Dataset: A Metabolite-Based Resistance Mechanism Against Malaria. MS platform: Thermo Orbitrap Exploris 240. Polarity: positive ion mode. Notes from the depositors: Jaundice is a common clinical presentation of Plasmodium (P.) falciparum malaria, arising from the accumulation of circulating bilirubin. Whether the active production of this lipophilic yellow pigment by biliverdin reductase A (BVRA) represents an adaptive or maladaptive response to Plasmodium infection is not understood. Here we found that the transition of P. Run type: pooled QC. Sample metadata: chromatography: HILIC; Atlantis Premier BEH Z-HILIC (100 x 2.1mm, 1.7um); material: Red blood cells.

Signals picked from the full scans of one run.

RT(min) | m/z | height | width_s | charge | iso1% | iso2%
12.72 | 838.888 | 7.6e4 | 6 | - | - | -
12.77 | 243.157 | 1.6e5 | 10 | - | - | -
12.77 | 891.119 | 9.4e4 | 18 | 1 | 39 | 53
12.78 | 841.055 | 1.2e5 | 19 | - | - | -
12.78 | 213.090 | 8.3e4 | 7 | - | - | -
12.82 | 797.159 | 1.6e5 | 9 | - | - | -
12.82 | 757.301 | 1.4e5 | 7 | - | - | -
12.82 | 890.469 | 1.1e5 | 15 | - | - | -
12.82 | 797.423 | 7.3e4 | 17 | - | - | -
12.83 | 146.165 | 5.8e5 | 8 | - | - | -
12.83 | 841.389 | 3.5e5 | 13 | - | - | -
12.83 | 890.882 | 2.9e5 | 13 | - | - | -
12.83 | 841.167 | 2.8e5 | 5 | 3 | 89 | -
12.83 | 841.557 | 2.0e5 | 5 | 1 | 20 | -
12.83 | 891.059 | 1.1e5 | 15 | - | - | -
12.83 | 797.370 | 8.0e4 | 12 | - | - | -
12.85 | 797.106 | 2.5e5 | 14 | - | - | -
12.86 | 796.842 | 1.0e5 | 17 | - | - | -
12.88 | 494.811 | 2.6e5 | 6 | - | - | -
12.88 | 470.811 | 8.7e4 | 6 | - | - | -
12.91 | 244.165 | 3.9e5 | 7 | 1 | 11 | -
12.91 | 841.557 | 2.0e5 | 7 | - | - | -
12.91 | 757.401 | 8.7e4 | 8 | - | - | -
12.92 | 890.647 | 2.5e5 | 5 | - | - | -
12.92 | 890.587 | 2.5e5 | 5 | - | - | -
12.92 | 890.942 | 2.1e5 | 5 | - | - | -
12.92 | 797.212 | 1.9e5 | 5 | - | - | -
12.92 | 841.612 | 1.5e5 | 5 | - | - | -
12.92 | 796.895 | 1.3e5 | 6 | - | - | -
12.94 | 797.159 | 2.8e5 | 5 | - | - | -
12.94 | 890.765 | 2.6e5 | 6 | - | - | -
12.94 | 841.667 | 1.2e5 | 4 | - | - | -
12.94 | 374.301 | 1.0e5 | 7 | - | - | -
12.94 | 759.351 | 1.0e5 | 4 | - | - | -
12.94 | 757.102 | 8.1e4 | 4 | - | - | -
12.96 | 841.278 | 3.5e5 | 23 | - | - | -
12.96 | 890.705 | 3.0e5 | 7 | - | - | -
12.96 | 796.948 | 2.2e5 | 13 | - | - | -
12.96 | 797.265 | 1.3e5 | 6 | - | - | -
12.96 | 891.000 | 1.1e5 | 7 | - | - | -
12.96 | 757.452 | 7.3e4 | 7 | - | - | -
12.97 | 142.026 | 2.5e5 | 33 | - | - | -
12.97 | 298.096 | 1.1e5 | 7 | - | - | -
12.99 | 194.117 | 4.2e5 | 15 | - | - | -
12.99 | 314.091 | 7.5e4 | 4 | - | - | -
13.00 | 118.086 | 5.0e5 | 77 | - | - | -
13.00 | 495.101 | 1.4e5 | 7 | - | - | -
13.02 | 852.306 | 8.5e4 | 25 | - | - | -
13.03 | 70.065 | 3.4e5 | 5 | - | - | -
13.03 | 614.347 | 1.0e5 | 23 | 3 | 125 | -
13.06 | 851.972 | 9.0e4 | 10 | - | - | -
13.08 | 70.065 | 6.1e5 | 6 | - | - | -
13.08 | 197.101 | 4.2e5 | 9 | - | - | -
13.08 | 129.113 | 3.5e5 | 6 | - | - | -
13.08 | 182.136 | 9.9e4 | 6 | - | - | -
13.08 | 757.351 | 9.5e4 | 9 | - | - | -
13.08 | 449.155 | 8.7e4 | 3 | - | - | -
13.09 | 130.097 | 4.6e5 | 5 | - | - | -
13.09 | 116.070 | 4.3e5 | 7 | - | - | -
13.09 | 158.092 | 3.6e5 | 6 | - | - | -
13.09 | 180.135 | 3.4e5 | 6 | - | - | -
13.09 | 112.087 | 2.2e5 | 8 | - | - | -
13.09 | 797.317 | 2.0e5 | 6 | - | - | -
13.09 | 157.108 | 1.9e5 | 6 | - | - | -
13.09 | 567.166 | 1.4e5 | 6 | - | - | -
13.09 | 213.075 | 1.0e5 | 10 | - | - | -
13.09 | 794.840 | 1.0e5 | 10 | - | - | -
13.09 | 469.189 | 9.6e4 | 7 | - | - | -
13.09 | 852.139 | 8.6e4 | 13 | 3 | 94 | -
13.09 | 506.996 | 8.3e4 | 9 | - | - | -
13.09 | 311.051 | 7.9e4 | 10 | - | - | -
13.09 | 114.055 | 7.8e4 | 148 | - | - | -
13.11 | 295.077 | 3.0e5 | 10 | - | - | -
13.11 | 447.207 | 2.0e5 | 6 | - | - | -
13.11 | 355.250 | 1.2e5 | 6 | - | - | -
13.11 | 371.212 | 7.7e4 | 6 | - | - | -
13.14 | 127.098 | 2.1e5 | 10 | - | - | -
13.14 | 375.223 | 1.2e5 | 7 | - | - | -
13.16 | 194.117 | 4.2e5 | 89 | - | - | -
13.16 | 393.339 | 7.5e4 | 38 | - | - | -
13.17 | 75.100 | 5.0e5 | 148 | - | - | -
13.19 | 332.884 | 7.6e4 | 15 | - | - | -
13.19 | 74.098 | 7.3e4 | 6 | - | - | -
13.19 | 666.131 | 7.1e4 | 10 | - | - | -
13.22 | 430.861 | 1.5e5 | 14 | - | - | -
13.22 | 249.071 | 1.2e5 | 7 | - | - | -
13.22 | 293.907 | 9.2e4 | 16 | - | - | -
13.22 | 188.957 | 8.6e4 | 22 | - | - | -
13.22 | 190.957 | 7.8e4 | 20 | - | - | -
13.22 | 391.884 | 6.8e4 | 15 | - | - | -
13.23 | 236.957 | 1.0e5 | 47 | - | - | -
13.23 | 373.911 | 8.1e4 | 15 | - | - | -
13.26 | 431.072 | 6.0e5 | 7 | 1 | 12 | -
13.26 | 308.064 | 1.4e5 | 7 | - | - | -
13.30 | 275.934 | 7.4e4 | 45 | - | - | -
13.31 | 358.029 | 7.7e4 | 12 | - | - | -
13.33 | 218.984 | 9.7e4 | 47 | - | - | -
13.34 | 841.111 | 1.4e5 | 7 | - | - | -
13.34 | 841.000 | 7.5e4 | 10 | - | - | -
13.37 | 130.086 | 5.5e5 | 4 | 1 | 8 | -
13.37 | 89.097 | 3.5e5 | 5 | - | - | -
13.40 | 757.402 | 1.3e5 | 10 | - | - | -
13.40 | 757.351 | 1.0e5 | 12 | - | - | -
13.40 | 857.569 | 7.7e4 | 10 | - | - | -
13.42 | 841.222 | 3.5e5 | 5 | - | - | -
13.42 | 841.278 | 3.3e5 | 6 | - | - | -
13.42 | 797.106 | 2.9e5 | 5 | - | - | -
13.42 | 890.646 | 2.8e5 | 4 | - | - | -
13.42 | 890.764 | 2.7e5 | 6 | - | - | -
13.42 | 890.706 | 2.6e5 | 10 | - | - | -
13.42 | 890.882 | 2.2e5 | 4 | - | - | -
13.42 | 213.098 | 2.0e5 | 5 | - | - | -
13.42 | 890.941 | 1.9e5 | 4 | - | - | -
13.42 | 890.588 | 1.9e5 | 5 | - | - | -
13.42 | 796.948 | 1.5e5 | 5 | - | - | -
13.42 | 169.095 | 1.3e5 | 9 | - | - | -
13.42 | 890.529 | 1.2e5 | 5 | - | - | -
13.42 | 136.106 | 1.2e5 | 7 | - | - | -
13.42 | 841.611 | 1.1e5 | 9 | - | - | -
13.42 | 891.059 | 9.3e4 | 4 | - | - | -
13.42 | 799.317 | 8.1e4 | 8 | - | - | -
13.42 | 799.476 | 7.2e4 | 4 | - | - | -
13.42 | 779.517 | 7.1e4 | 4 | - | - | -
13.42 | 779.609 | 7.0e4 | 12 | - | - | -
13.44 | 841.389 | 4.0e5 | 5 | - | - | -
13.44 | 890.823 | 3.5e5 | 5 | - | - | -
13.44 | 841.167 | 2.3e5 | 5 | 3 | 93 | -
13.44 | 796.895 | 1.6e5 | 9 | - | - | -
13.44 | 841.723 | 1.6e5 | 3 | - | - | -
13.44 | 841.110 | 1.5e5 | 5 | 3 | 204 | -
13.44 | 757.252 | 1.3e5 | 8 | - | - | -
13.44 | 890.470 | 1.3e5 | 7 | - | - | -
13.44 | 757.301 | 1.2e5 | 4 | - | - | -
13.44 | 757.151 | 7.3e4 | 7 | - | - | -
13.44 | 757.502 | 7.1e4 | 7 | - | - | -
13.47 | 86.096 | 1.3e5 | 27 | - | - | -
13.48 | 103.123 | 1.2e5 | 11 | - | - | -
13.54 | 375.321 | 1.8e5 | 34 | - | - | -
13.54 | 205.118 | 1.6e5 | 7 | - | - | -
13.54 | 262.139 | 1.2e5 | 11 | - | - | -
13.58 | 118.086 | 4.8e5 | 97 | - | - | -
13.58 | 349.208 | 1.2e5 | 6 | - | - | -
13.58 | 364.065 | 7.6e4 | 12 | - | - | -
13.59 | 842.333 | 7.1e4 | 6 | - | - | -
13.61 | 489.114 | 5.7e5 | 7 | 1 | 15 | -
13.61 | 843.444 | 1.3e5 | 6 | - | - | -
13.62 | 337.171 | 3.6e5 | 11 | 1 | 13 | -
13.62 | 896.409 | 1.9e5 | 4 | - | - | -
13.62 | 840.444 | 1.5e5 | 6 | - | - | -
13.62 | 796.316 | 1.1e5 | 6 | - | - | -
13.62 | 843.722 | 8.7e4 | 6 | - | - | -
13.62 | 891.468 | 7.1e4 | 13 | - | - | -
13.64 | 115.123 | 2.9e5 | 130 | - | - | -
13.64 | 840.554 | 1.4e5 | 5 | - | - | -
13.64 | 838.830 | 8.6e4 | 7 | - | - | -
13.67 | 100.112 | 1.7e5 | 244 | - | - | -
13.67 | 219.005 | 9.1e4 | 13 | - | - | -
13.67 | 892.174 | 7.8e4 | 15 | - | - | -
13.68 | 237.015 | 7.0e4 | 12 | - | - | -
13.70 | 218.222 | 1.1e5 | 17 | - | - | -
13.70 | 798.316 | 1.1e5 | 11 | - | - | -
13.70 | 273.037 | 1.1e5 | 15 | - | - | -
13.70 | 374.301 | 1.0e5 | 11 | - | - | -
13.70 | 797.841 | 6.8e4 | 10 | - | - | -
13.71 | 799.212 | 1.6e5 | 4 | - | - | -
13.71 | 891.941 | 1.2e5 | 9 | - | - | -
13.71 | 893.352 | 1.1e5 | 6 | - | - | -
13.71 | 759.302 | 1.1e5 | 6 | - | - | -
13.71 | 893.233 | 7.5e4 | 15 | - | - | -
13.71 | 842.111 | 7.3e4 | 11 | - | - | -
13.73 | 351.206 | 5.1e5 | 6 | 1 | 14 | -
13.73 | 757.401 | 3.1e5 | 15 | - | - | -
13.73 | 759.251 | 1.4e5 | 7 | - | - | -
13.73 | 838.886 | 1.3e5 | 7 | - | - | -
13.73 | 174.160 | 1.2e5 | 8 | - | - | -
13.73 | 756.449 | 9.4e4 | 11 | - | - | -
13.73 | 891.763 | 9.4e4 | 8 | - | - | -
13.73 | 888.231 | 9.0e4 | 6 | - | - | -
13.73 | 890.352 | 8.8e4 | 19 | 1 | 55 | -
13.73 | 857.670 | 7.9e4 | 17 | - | - | -
13.73 | 156.077 | 6.9e4 | 13 | - | - | -
13.74 | 840.222 | 1.4e5 | 6 | - | - | -
13.74 | 892.057 | 1.3e5 | 6 | 1 | 64 | -
13.74 | 133.093 | 1.2e5 | 5 | - | - | -
13.74 | 843.721 | 1.2e5 | 5 | - | - | -
13.74 | 796.157 | 1.1e5 | 12 | - | - | -
13.74 | 129.138 | 9.5e4 | 7 | - | - | -
13.74 | 796.369 | 8.0e4 | 13 | - | - | -
13.74 | 888.822 | 7.8e4 | 8 | - | - | -
13.76 | 357.216 | 5.8e5 | 4 | - | - | -
13.76 | 841.668 | 4.6e5 | 4 | - | - | -
13.76 | 117.074 | 3.3e5 | 6 | - | - | -
13.76 | 133.100 | 2.1e5 | 5 | - | - | -
13.76 | 203.223 | 1.9e5 | 4 | - | - | -
13.76 | 134.094 | 1.8e5 | 6 | - | - | -
13.76 | 799.263 | 1.8e5 | 8 | - | - | -
13.76 | 896.586 | 1.8e5 | 6 | - | - | -
13.76 | 890.411 | 1.7e5 | 6 | - | - | -
13.76 | 721.335 | 1.7e5 | 7 | - | - | -
13.76 | 138.114 | 1.6e5 | 6 | - | - | -
